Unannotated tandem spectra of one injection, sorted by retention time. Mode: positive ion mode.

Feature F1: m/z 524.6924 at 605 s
117.091: 0.35
313.196: 0.28
331.206: 0.33
371.239: 0.30
380.244: 0.35
389.248: 1.00
409.268: 0.39
409.767: 0.21
438.285: 0.33
447.290: 0.91
448.294: 0.23
467.306: 0.24
467.803: 0.20
505.332: 0.62

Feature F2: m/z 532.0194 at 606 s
174.067: 0.03
175.067: 0.02
203.091: 0.03
209.033: 0.02
232.114: 0.02
249.060: 0.04
251.055: 0.02
380.244: 0.01
389.251: 0.04
423.186: 0.02
447.292: 0.05
505.333: 0.03
530.354: 0.02
532.020: 1.00

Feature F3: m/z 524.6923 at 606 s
117.091: 0.32
175.132: 0.24
313.197: 0.35
331.206: 0.32
351.221: 0.25
371.239: 0.26
380.244: 0.38
389.248: 0.88
409.268: 0.30
429.279: 0.25
438.282: 0.43
447.291: 1.00
448.288: 0.23
505.333: 0.71

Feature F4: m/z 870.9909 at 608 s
786.534: 1.00
787.037: 0.88
787.537: 0.45
788.038: 0.18
788.540: 0.05

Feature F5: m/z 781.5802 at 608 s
117.091: 0.48
157.103: 0.31
175.132: 0.44
186.123: 0.41
233.174: 0.32
331.207: 0.29
389.250: 0.70
447.291: 0.99
505.331: 1.00
563.373: 0.95
564.376: 0.27
621.416: 0.81
679.456: 0.70
737.498: 0.50

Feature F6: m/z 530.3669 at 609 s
99.080: 0.30
117.091: 0.34
174.072: 0.88
203.091: 0.50
232.114: 0.35
249.058: 0.52
251.060: 0.25
371.240: 0.30
389.252: 0.97
447.291: 0.68
448.293: 0.41
505.333: 1.00

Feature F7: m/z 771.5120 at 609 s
117.090: 0.43
157.122: 0.14
175.132: 0.33
233.173: 0.20
313.196: 0.14
331.208: 0.20
389.249: 0.51
447.291: 0.60
505.331: 0.57
563.373: 0.49
621.414: 0.44
679.457: 0.35
737.499: 0.25
771.511: 1.00

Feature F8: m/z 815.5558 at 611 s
117.091: 0.02
157.121: 0.01
175.132: 0.02
186.123: 0.01
233.175: 0.01
389.248: 0.02
447.290: 0.03
505.333: 0.03
563.373: 0.03
621.416: 0.02
679.456: 0.02
737.497: 0.02
795.538: 0.01
815.554: 1.00

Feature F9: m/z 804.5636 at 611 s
117.091: 0.82
157.103: 0.34
157.120: 0.37
175.132: 0.64
186.123: 0.41
233.173: 0.42
389.249: 0.86
447.291: 0.98
505.333: 1.00
563.373: 0.94
621.414: 0.79
679.457: 0.63
737.497: 0.52
795.539: 0.37

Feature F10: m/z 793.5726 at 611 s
87.045: 0.26
99.080: 0.29
108.086: 0.81
115.075: 0.49
117.091: 1.00
137.106: 0.43
157.121: 0.44
166.126: 0.27
175.132: 0.97
184.072: 0.66
233.173: 0.50
291.216: 0.19
367.267: 0.16
425.308: 0.15

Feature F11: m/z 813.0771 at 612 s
117.091: 0.44
175.132: 0.51
186.123: 0.41
233.173: 0.35
389.249: 0.60
447.289: 0.98
505.332: 1.00
563.373: 0.90
621.414: 0.86
622.417: 0.32
679.456: 0.73
737.497: 0.59
738.502: 0.32
795.539: 0.44

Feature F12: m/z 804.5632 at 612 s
117.090: 0.66
157.120: 0.29
175.132: 0.56
186.123: 0.32
233.173: 0.37
331.207: 0.30
389.249: 0.80
447.290: 1.00
505.331: 0.90
563.373: 0.87
621.414: 0.76
679.456: 0.67
737.497: 0.51
795.538: 0.37

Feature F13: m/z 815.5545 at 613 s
117.091: 0.01
157.102: 0.01
175.132: 0.01
186.123: 0.01
389.249: 0.02
447.290: 0.02
505.331: 0.02
563.372: 0.02
621.415: 0.02
622.419: 0.01
679.455: 0.02
737.497: 0.02
795.539: 0.01
815.554: 1.00

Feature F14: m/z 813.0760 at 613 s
117.090: 0.54
157.103: 0.32
175.132: 0.53
186.123: 0.57
233.173: 0.33
389.249: 0.72
447.290: 0.99
505.332: 0.99
563.374: 1.00
621.414: 0.97
622.418: 0.32
679.456: 0.84
737.498: 0.64
795.540: 0.43

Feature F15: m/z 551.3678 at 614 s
117.089: 0.01
174.071: 0.01
203.090: 0.01
209.033: 0.01
249.061: 0.01
313.196: 0.01
331.207: 0.01
389.248: 0.02
409.260: 0.01
438.283: 0.01
447.290: 0.03
448.293: 0.01
505.330: 0.02
551.366: 1.00

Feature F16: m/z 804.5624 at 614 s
117.090: 0.65
157.103: 0.26
175.132: 0.53
186.123: 0.29
233.173: 0.35
389.248: 0.76
447.290: 1.00
505.331: 0.93
563.372: 0.85
621.413: 0.81
622.417: 0.27
679.456: 0.69
737.496: 0.50
795.538: 0.34

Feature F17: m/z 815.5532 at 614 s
117.090: 0.01
157.102: 0.01
175.131: 0.01
186.122: 0.01
389.248: 0.01
447.290: 0.02
505.331: 0.02
563.372: 0.02
621.413: 0.02
679.456: 0.02
680.459: 0.01
737.496: 0.01
795.538: 0.01
815.554: 1.00

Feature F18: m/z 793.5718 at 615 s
87.044: 0.30
99.080: 0.29
108.085: 0.89
115.075: 0.47
117.090: 1.00
137.105: 0.45
157.121: 0.49
166.126: 0.22
175.132: 0.94
233.173: 0.49
291.214: 0.14
309.225: 0.11
367.267: 0.16
425.308: 0.14

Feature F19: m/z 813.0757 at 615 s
117.090: 0.62
175.131: 0.50
186.122: 0.46
233.173: 0.35
389.248: 0.70
447.290: 0.98
505.330: 0.94
563.372: 0.98
621.413: 1.00
622.416: 0.35
679.455: 0.88
680.459: 0.34
737.497: 0.68
795.537: 0.47

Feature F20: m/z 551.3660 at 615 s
117.091: 0.01
174.069: 0.02
175.132: 0.01
203.092: 0.01
232.112: 0.01
249.061: 0.02
331.209: 0.01
351.221: 0.01
371.242: 0.01
389.249: 0.03
409.267: 0.01
447.289: 0.03
505.331: 0.03
551.366: 1.00

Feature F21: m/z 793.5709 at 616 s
87.044: 0.33
99.080: 0.33
108.085: 0.87
115.075: 0.49
117.090: 1.00
137.106: 0.37
157.121: 0.50
166.126: 0.22
175.131: 0.90
233.173: 0.46
291.214: 0.14
309.224: 0.11
367.266: 0.16
425.308: 0.12

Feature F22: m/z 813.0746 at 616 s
117.090: 0.58
157.102: 0.35
175.131: 0.49
186.122: 0.49
233.173: 0.33
389.248: 0.64
447.289: 0.94
505.330: 0.93
563.372: 0.99
621.413: 1.00
679.455: 0.94
680.457: 0.34
737.497: 0.73
795.537: 0.50

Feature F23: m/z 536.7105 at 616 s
87.044: 0.50
99.080: 0.38
108.085: 0.65
115.074: 0.29
117.090: 0.69
137.106: 0.34
157.120: 0.45
175.131: 0.46
233.171: 0.27
331.205: 0.38
389.248: 0.91
447.290: 1.00
505.331: 0.83
506.332: 0.26

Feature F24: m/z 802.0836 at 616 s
117.090: 0.63
157.103: 0.27
175.131: 0.53
186.122: 0.29
233.173: 0.31
331.206: 0.26
389.248: 0.76
447.289: 1.00
505.331: 0.92
563.372: 0.87
621.413: 0.79
679.455: 0.72
737.496: 0.55
795.538: 0.37

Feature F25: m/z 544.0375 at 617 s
117.090: 0.38
175.132: 0.25
313.195: 0.33
331.208: 0.29
351.223: 0.31
371.236: 0.30
380.244: 0.48
389.248: 0.93
409.262: 0.43
409.766: 0.28
438.284: 0.45
447.289: 1.00
467.306: 0.28
505.330: 0.57

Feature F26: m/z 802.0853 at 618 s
117.090: 0.63
157.103: 0.28
175.131: 0.52
186.122: 0.30
233.173: 0.32
389.248: 0.81
447.289: 1.00
505.331: 0.96
563.372: 0.90
621.413: 0.84
622.417: 0.26
679.454: 0.77
737.495: 0.57
795.537: 0.39

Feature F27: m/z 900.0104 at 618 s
815.552: 1.00
816.054: 0.91
816.555: 0.52
817.057: 0.21
817.557: 0.06

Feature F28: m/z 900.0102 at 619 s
815.553: 1.00
816.054: 0.97
816.556: 0.51
817.057: 0.21
817.557: 0.06

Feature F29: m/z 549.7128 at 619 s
117.091: 0.11
150.053: 1.00
151.060: 0.11
174.071: 0.22
175.132: 0.10
203.091: 0.21
232.112: 0.10
313.198: 0.12
331.204: 0.11
371.236: 0.15
389.248: 0.32
438.285: 0.17
447.289: 0.36
505.332: 0.38

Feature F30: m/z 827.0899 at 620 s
108.085: 0.33
117.090: 0.63
157.121: 0.25
175.132: 0.53
233.172: 0.24
447.291: 0.28
505.331: 0.22
563.373: 0.24
621.412: 0.26
679.453: 0.23
823.540: 0.67
824.042: 1.00
824.541: 0.54
825.047: 0.30

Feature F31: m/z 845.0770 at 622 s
117.090: 0.02
175.132: 0.02
233.172: 0.01
389.248: 0.02
447.288: 0.02
505.332: 0.02
563.371: 0.03
621.414: 0.03
679.456: 0.02
737.493: 0.02
795.534: 0.01
815.556: 0.02
816.055: 0.01
845.075: 1.00

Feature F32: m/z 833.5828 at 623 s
117.090: 0.80
157.103: 0.33
157.120: 0.35
175.132: 0.74
186.122: 0.49
233.172: 0.43
389.248: 0.82
447.289: 1.00
505.331: 0.94
563.372: 0.85
621.413: 0.86
679.453: 0.77
737.495: 0.62
795.537: 0.45

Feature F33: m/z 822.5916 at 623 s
87.044: 0.27
99.080: 0.28
108.085: 0.79
115.075: 0.45
117.090: 0.95
137.106: 0.37
157.121: 0.44
166.127: 0.23
175.131: 1.00
233.173: 0.45
291.214: 0.17
309.223: 0.10
367.265: 0.16
425.307: 0.14

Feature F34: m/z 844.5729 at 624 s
117.090: 0.01
157.102: 0.01
175.132: 0.01
186.123: 0.01
233.172: 0.01
389.248: 0.02
447.289: 0.02
505.330: 0.02
563.372: 0.03
621.412: 0.02
679.453: 0.02
737.496: 0.02
795.536: 0.01
844.573: 1.00

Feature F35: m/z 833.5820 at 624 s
117.090: 0.72
157.103: 0.35
157.120: 0.35
175.131: 0.68
186.122: 0.44
233.173: 0.41
389.248: 0.84
447.289: 1.00
505.330: 0.92
563.371: 0.92
621.413: 0.87
679.455: 0.81
737.495: 0.62
795.536: 0.45

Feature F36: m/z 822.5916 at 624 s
87.044: 0.25
99.080: 0.26
108.085: 0.88
115.075: 0.48
117.090: 0.99
137.106: 0.41
157.121: 0.46
166.127: 0.23
175.131: 1.00
233.173: 0.53
291.214: 0.16
309.225: 0.12
367.265: 0.14
425.307: 0.14

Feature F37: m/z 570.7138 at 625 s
117.089: 0.01
174.070: 0.01
313.197: 0.01
331.206: 0.01
389.248: 0.02
409.266: 0.01
438.283: 0.01
447.289: 0.03
448.293: 0.01
467.305: 0.01
505.330: 0.02
506.334: 0.01
563.369: 0.02
570.712: 1.00

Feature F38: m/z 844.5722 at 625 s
117.090: 0.01
175.131: 0.01
186.122: 0.01
389.247: 0.01
447.289: 0.02
505.330: 0.02
563.372: 0.02
621.412: 0.02
679.454: 0.02
680.457: 0.01
737.495: 0.02
738.497: 0.01
795.535: 0.01
844.573: 1.00

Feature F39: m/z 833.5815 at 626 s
117.090: 0.70
157.103: 0.31
157.120: 0.34
175.131: 0.61
186.122: 0.38
233.172: 0.39
389.247: 0.80
447.288: 1.00
505.330: 0.95
563.371: 0.89
621.412: 0.89
679.453: 0.81
737.495: 0.66
795.537: 0.45

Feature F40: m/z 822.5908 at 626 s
87.044: 0.25
99.080: 0.29
108.085: 0.87
115.074: 0.46
117.090: 1.00
137.105: 0.42
157.121: 0.45
166.126: 0.24
175.131: 0.96
233.173: 0.49
291.213: 0.15
309.224: 0.10
367.265: 0.15
425.307: 0.14

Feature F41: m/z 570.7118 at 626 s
117.090: 0.01
203.091: 0.01
313.195: 0.01
331.204: 0.01
380.241: 0.01
389.247: 0.02
409.263: 0.01
438.283: 0.01
447.288: 0.03
467.306: 0.01
505.329: 0.02
506.332: 0.01
563.369: 0.02
570.712: 1.00

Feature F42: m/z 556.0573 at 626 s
87.044: 0.47
99.080: 0.42
108.085: 0.88
115.074: 0.41
117.090: 0.88
137.105: 0.42
157.121: 0.60
166.127: 0.33
175.131: 0.58
233.173: 0.36
331.207: 0.33
389.247: 0.88
447.288: 1.00
505.329: 0.80

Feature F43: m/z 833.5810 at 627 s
117.090: 0.66
175.131: 0.57
186.122: 0.34
233.172: 0.36
389.247: 0.75
447.289: 1.00
505.330: 0.94
563.371: 0.87
621.412: 0.89
622.416: 0.30
679.453: 0.82
680.456: 0.30
737.495: 0.65
795.536: 0.46

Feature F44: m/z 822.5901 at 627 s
87.044: 0.25
99.080: 0.26
108.085: 0.88
115.074: 0.46
117.090: 1.00
137.105: 0.43
157.121: 0.44
166.126: 0.24
175.131: 0.94
233.172: 0.50
291.213: 0.15
309.224: 0.11
367.265: 0.15
425.306: 0.12

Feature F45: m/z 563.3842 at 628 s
117.090: 0.45
313.195: 0.33
331.205: 0.29
351.221: 0.30
371.237: 0.28
380.242: 0.52
389.247: 0.87
409.263: 0.60
409.763: 0.29
438.283: 0.59
447.288: 1.00
467.305: 0.42
496.324: 0.27
505.329: 0.59

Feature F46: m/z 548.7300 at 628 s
59.052: 0.15
79.065: 0.14
87.044: 0.53
97.065: 0.07
99.080: 0.46
108.085: 0.18
115.074: 0.43
117.090: 1.00
118.093: 0.06
137.107: 0.07
157.121: 0.35
175.131: 0.50
176.135: 0.08
233.172: 0.17

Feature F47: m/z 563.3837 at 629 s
117.090: 0.39
313.196: 0.33
331.204: 0.28
351.221: 0.31
371.237: 0.29
380.242: 0.49
389.247: 0.86
409.262: 0.60
409.764: 0.30
438.283: 0.53
438.785: 0.30
447.288: 1.00
467.303: 0.36
505.330: 0.57

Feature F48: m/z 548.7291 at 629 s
59.052: 0.15
79.066: 0.17
87.044: 0.54
97.064: 0.05
99.080: 0.43
108.084: 0.26
115.075: 0.46
117.090: 1.00
118.095: 0.10
157.120: 0.35
175.131: 0.59
176.133: 0.06
233.172: 0.16
291.215: 0.05

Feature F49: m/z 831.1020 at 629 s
117.090: 0.68
157.102: 0.31
175.131: 0.58
186.122: 0.33
233.172: 0.36
389.247: 0.78
447.288: 1.00
505.329: 0.96
563.370: 0.92
621.411: 0.93
622.414: 0.29
679.453: 0.84
737.494: 0.70
795.535: 0.49

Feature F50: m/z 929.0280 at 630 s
844.571: 1.00
845.072: 0.95
845.575: 0.53
846.076: 0.22
846.578: 0.07

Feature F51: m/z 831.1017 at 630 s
117.090: 0.68
175.131: 0.57
186.122: 0.33
233.172: 0.34
389.247: 0.78
447.288: 1.00
505.329: 0.99
563.370: 0.94
621.411: 0.93
622.414: 0.28
679.452: 0.88
680.456: 0.28
737.494: 0.70
795.535: 0.53

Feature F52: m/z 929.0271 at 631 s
844.571: 1.00
845.072: 0.95
845.573: 0.50
846.075: 0.21
846.576: 0.07

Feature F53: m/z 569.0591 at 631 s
174.069: 0.38
175.130: 0.26
203.091: 0.34
232.111: 0.25
313.194: 0.26
380.241: 0.38
389.248: 0.76
409.259: 0.50
438.283: 0.41
447.287: 1.00
467.305: 0.27
505.327: 0.86
563.369: 0.76
564.376: 0.25

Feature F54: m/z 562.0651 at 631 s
117.090: 0.35
313.194: 0.33
351.221: 0.34
371.236: 0.34
380.242: 0.52
380.744: 0.26
389.247: 0.90
409.262: 0.68
409.764: 0.28
438.283: 0.61
447.287: 1.00
448.293: 0.27
467.304: 0.45
505.329: 0.60

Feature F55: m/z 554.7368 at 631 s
87.044: 0.61
99.080: 0.39
108.085: 0.73
115.075: 0.50
117.090: 0.77
137.105: 0.28
157.120: 0.54
166.125: 0.25
175.131: 0.62
233.171: 0.33
331.205: 0.30
389.246: 0.91
447.287: 1.00
505.329: 0.89

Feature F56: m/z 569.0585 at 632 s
117.091: 0.37
313.197: 0.41
331.204: 0.29
371.237: 0.29
380.242: 0.27
389.246: 0.82
409.264: 0.32
438.285: 0.30
447.290: 1.00
467.304: 0.30
505.331: 0.83
506.331: 0.27
563.372: 0.92
564.375: 0.30

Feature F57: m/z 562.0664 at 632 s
117.090: 0.33
313.195: 0.35
331.205: 0.33
351.220: 0.36
371.236: 0.33
380.242: 0.60
389.247: 0.81
409.263: 0.63
409.765: 0.27
438.283: 0.54
438.785: 0.29
447.288: 1.00
467.304: 0.41
505.331: 0.57

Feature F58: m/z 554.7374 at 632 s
87.044: 0.50
99.080: 0.27
108.085: 0.98
115.074: 0.39
117.090: 0.88
137.106: 0.35
157.122: 0.57
175.131: 0.54
233.172: 0.31
313.197: 0.23
331.206: 0.30
389.247: 0.79
447.288: 1.00
505.330: 0.85

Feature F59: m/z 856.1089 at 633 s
99.080: 0.24
108.085: 0.58
115.075: 0.44
117.090: 1.00
137.105: 0.27
157.119: 0.28
175.132: 0.74
233.172: 0.54
447.290: 0.23
505.329: 0.24
852.558: 0.76
853.058: 0.85
853.565: 0.69
854.064: 0.26

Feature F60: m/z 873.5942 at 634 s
117.090: 0.04
175.131: 0.03
389.247: 0.03
447.288: 0.03
505.331: 0.03
563.370: 0.03
621.412: 0.03
679.453: 0.03
737.497: 0.03
795.535: 0.02
844.573: 0.08
845.075: 0.07
845.574: 0.04
873.592: 1.00

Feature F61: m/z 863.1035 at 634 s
117.090: 0.83
157.103: 0.37
157.120: 0.39
175.131: 0.76
186.123: 0.58
233.172: 0.51
389.248: 0.81
447.288: 1.00
505.329: 0.98
563.372: 0.91
621.411: 0.90
679.452: 0.86
737.495: 0.67
795.536: 0.51

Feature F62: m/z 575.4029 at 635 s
87.044: 0.35
108.086: 1.00
115.075: 0.35
117.090: 0.67
137.105: 0.37
157.122: 0.42
175.131: 0.68
233.173: 0.45
331.207: 0.28
389.247: 0.75
447.290: 0.85
505.329: 0.73
563.372: 0.63
572.049: 0.49

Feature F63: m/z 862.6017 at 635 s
117.090: 0.86
157.103: 0.35
157.120: 0.42
175.131: 0.76
186.122: 0.46
233.172: 0.47
389.247: 0.80
447.289: 0.98
505.330: 1.00
563.370: 0.93
621.412: 0.89
679.454: 0.88
737.495: 0.74
795.536: 0.57

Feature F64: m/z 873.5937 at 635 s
117.091: 0.02
157.102: 0.01
175.131: 0.02
186.123: 0.01
389.248: 0.02
447.289: 0.02
505.330: 0.02
563.371: 0.03
621.412: 0.03
679.453: 0.02
737.493: 0.02
795.536: 0.02
853.578: 0.01
873.593: 1.00

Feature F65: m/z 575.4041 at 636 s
87.044: 0.41
99.080: 0.39
108.085: 0.99
115.074: 0.40
117.091: 1.00
137.105: 0.55
157.121: 0.55
166.126: 0.34
175.131: 0.79
233.173: 0.42
389.247: 0.77
447.289: 0.94
505.330: 0.70
563.372: 0.73

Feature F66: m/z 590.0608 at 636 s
117.090: 0.01
175.130: 0.01
313.196: 0.01
380.242: 0.01
389.248: 0.03
409.262: 0.01
438.280: 0.01
447.287: 0.03
448.290: 0.01
467.305: 0.01
505.331: 0.03
563.370: 0.02
564.377: 0.01
590.059: 1.00

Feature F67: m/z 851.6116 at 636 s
87.044: 0.21
99.080: 0.26
108.085: 0.88
115.075: 0.42
117.090: 0.99
137.106: 0.43
157.121: 0.47
166.126: 0.25
175.131: 1.00
195.147: 0.12
233.172: 0.56
291.214: 0.19
367.265: 0.15
425.307: 0.14

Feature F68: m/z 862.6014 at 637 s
117.090: 0.77
157.120: 0.36
175.131: 0.67
186.122: 0.39
233.172: 0.45
389.247: 0.77
447.288: 1.00
505.330: 0.96
563.371: 0.94
621.412: 0.92
679.453: 0.88
737.494: 0.73
795.535: 0.55
853.577: 0.39

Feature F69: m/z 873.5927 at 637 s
117.090: 0.01
157.102: 0.01
175.131: 0.01
186.122: 0.01
389.247: 0.01
447.288: 0.02
505.330: 0.02
563.371: 0.02
621.411: 0.02
679.454: 0.02
737.494: 0.02
795.535: 0.01
853.577: 0.01
873.592: 1.00

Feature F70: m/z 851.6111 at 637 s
87.044: 0.22
99.080: 0.26
108.085: 0.85
115.074: 0.45
117.090: 1.00
137.105: 0.43
157.121: 0.47
166.126: 0.26
175.131: 0.97
233.172: 0.55
291.213: 0.17
309.224: 0.11
367.265: 0.17
425.306: 0.14

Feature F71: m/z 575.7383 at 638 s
87.044: 0.45
99.080: 0.43
108.085: 1.00
115.074: 0.42
117.090: 0.94
137.105: 0.41
157.120: 0.54
166.126: 0.28
175.131: 0.74
233.172: 0.38
389.247: 0.87
447.288: 0.94
505.329: 0.85
563.369: 0.59

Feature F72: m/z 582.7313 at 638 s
117.090: 0.43
175.131: 0.30
313.195: 0.34
351.222: 0.35
380.242: 0.57
389.247: 0.83
409.262: 0.67
409.764: 0.31
438.283: 0.68
438.784: 0.35
447.288: 1.00
467.305: 0.45
505.329: 0.65
563.370: 0.41

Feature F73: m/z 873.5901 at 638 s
117.090: 0.01
175.131: 0.01
186.122: 0.01
389.246: 0.01
447.287: 0.02
505.328: 0.02
563.369: 0.02
621.410: 0.02
679.451: 0.02
680.455: 0.01
737.493: 0.02
795.534: 0.01
853.576: 0.01
873.591: 1.00

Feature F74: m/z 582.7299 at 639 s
117.090: 0.39
175.131: 0.28
351.220: 0.34
371.236: 0.31
380.241: 0.54
389.246: 0.82
409.261: 0.64
409.763: 0.30
438.282: 0.65
438.784: 0.35
447.288: 1.00
467.304: 0.48
505.328: 0.59
563.370: 0.42

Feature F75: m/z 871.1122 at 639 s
117.090: 0.61
157.102: 0.35
175.131: 0.54
186.122: 0.51
389.246: 0.56
447.287: 0.75
505.329: 0.82
563.369: 0.88
621.411: 0.98
679.452: 1.00
680.456: 0.36
737.493: 0.87
795.534: 0.61
853.574: 0.42

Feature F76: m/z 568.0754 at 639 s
59.052: 0.10
79.065: 0.10
87.044: 0.46
99.080: 0.33
101.095: 0.07
108.086: 0.21
115.074: 0.40
117.090: 1.00
118.093: 0.10
137.106: 0.07
157.120: 0.35
175.130: 0.62
176.133: 0.06
233.173: 0.19

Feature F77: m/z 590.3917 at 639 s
117.090: 0.01
175.131: 0.01
313.194: 0.01
331.206: 0.01
371.237: 0.01
380.239: 0.01
389.246: 0.03
409.261: 0.01
438.283: 0.02
447.287: 0.03
467.302: 0.02
505.328: 0.03
563.370: 0.03
590.392: 1.00

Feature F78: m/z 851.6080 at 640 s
87.044: 0.23
99.080: 0.26
108.085: 0.85
115.074: 0.46
117.090: 1.00
137.105: 0.44
157.120: 0.46
166.126: 0.26
175.131: 0.97
233.171: 0.52
291.212: 0.18
309.223: 0.11
367.264: 0.15
425.304: 0.13

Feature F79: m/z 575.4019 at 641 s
87.044: 0.46
99.080: 0.40
108.085: 1.00
115.074: 0.41
117.090: 0.88
137.105: 0.44
157.120: 0.52
175.131: 0.61
233.171: 0.34
331.204: 0.28
389.246: 0.78
447.286: 0.93
505.328: 0.69
563.369: 0.59

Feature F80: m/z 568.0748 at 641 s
59.052: 0.14
79.065: 0.13
87.044: 0.53
99.080: 0.44
108.084: 0.25
115.074: 0.38
117.089: 1.00
118.092: 0.06
137.106: 0.07
157.120: 0.34
175.130: 0.64
176.134: 0.07
233.171: 0.22
367.266: 0.06

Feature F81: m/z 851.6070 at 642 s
87.044: 0.24
99.080: 0.28
108.085: 0.88
115.074: 0.47
117.090: 1.00
137.105: 0.41
157.120: 0.46
166.125: 0.24
175.130: 0.93
233.171: 0.51
291.212: 0.17
309.223: 0.11
367.264: 0.15
425.305: 0.13

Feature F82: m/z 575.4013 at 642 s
87.044: 0.47
99.079: 0.39
108.085: 1.00
115.074: 0.41
117.090: 0.90
137.105: 0.45
157.120: 0.54
166.125: 0.33
175.130: 0.73
233.171: 0.45
389.245: 0.77
447.287: 0.93
505.327: 0.79
563.367: 0.67

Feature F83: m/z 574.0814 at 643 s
87.044: 0.57
99.080: 0.43
108.085: 1.00
115.074: 0.44
117.090: 0.97
137.105: 0.42
157.120: 0.58
175.130: 0.70
233.171: 0.43
331.205: 0.33
389.245: 0.78
447.286: 0.98
505.328: 0.89
563.368: 0.71

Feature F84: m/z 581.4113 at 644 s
117.090: 0.36
313.194: 0.35
331.205: 0.34
351.220: 0.39
380.240: 0.61
389.245: 0.83
409.262: 0.66
438.282: 0.71
438.783: 0.30
447.287: 1.00
467.302: 0.54
496.324: 0.32
505.328: 0.59
563.369: 0.40

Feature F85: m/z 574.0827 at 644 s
87.044: 0.53
99.080: 0.43
108.085: 1.00
115.074: 0.44
117.090: 0.91
137.105: 0.45
157.120: 0.61
175.131: 0.71
233.171: 0.38
331.204: 0.37
389.246: 0.83
447.286: 0.97
505.328: 0.82
563.367: 0.67

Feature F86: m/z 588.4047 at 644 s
117.090: 0.44
174.070: 0.32
313.195: 0.35
331.208: 0.36
380.243: 0.37
389.245: 0.84
409.259: 0.53
438.284: 0.45
438.785: 0.26
447.287: 1.00
467.301: 0.42
496.322: 0.27
505.327: 0.83
563.368: 0.90

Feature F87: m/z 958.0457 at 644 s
873.590: 1.00
874.091: 0.98
874.592: 0.54
875.094: 0.23
875.595: 0.07

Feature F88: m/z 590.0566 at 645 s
117.090: 0.02
175.130: 0.01
331.204: 0.01
371.235: 0.01
380.242: 0.01
389.247: 0.02
409.262: 0.01
438.280: 0.01
447.288: 0.03
467.303: 0.01
496.323: 0.01
505.329: 0.03
563.366: 0.02
590.057: 1.00

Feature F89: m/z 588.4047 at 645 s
117.090: 0.40
175.132: 0.33
313.192: 0.26
331.206: 0.28
371.236: 0.23
380.242: 0.35
389.246: 0.72
409.262: 0.47
438.282: 0.45
447.288: 1.00
467.301: 0.31
496.322: 0.29
505.327: 0.71
563.367: 0.63

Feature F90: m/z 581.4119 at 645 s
117.090: 0.37
331.205: 0.33
351.220: 0.36
380.240: 0.60
389.246: 0.92
409.262: 0.74
409.763: 0.33
438.282: 0.73
438.783: 0.35
447.287: 1.00
467.303: 0.61
496.322: 0.38
505.328: 0.56
563.369: 0.42

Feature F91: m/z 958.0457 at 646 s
873.590: 1.00
874.091: 0.99
874.592: 0.56
875.094: 0.24
875.596: 0.07

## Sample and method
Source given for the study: food fermentation metagenome
MS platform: maXis
Preparation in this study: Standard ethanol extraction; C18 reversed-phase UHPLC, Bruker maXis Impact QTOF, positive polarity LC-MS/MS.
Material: European Ale Yeast
Method: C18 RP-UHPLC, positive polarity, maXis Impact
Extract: ethanol
Food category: Yeast
Project: GFOP - Food - Plate18 fermentedLQ
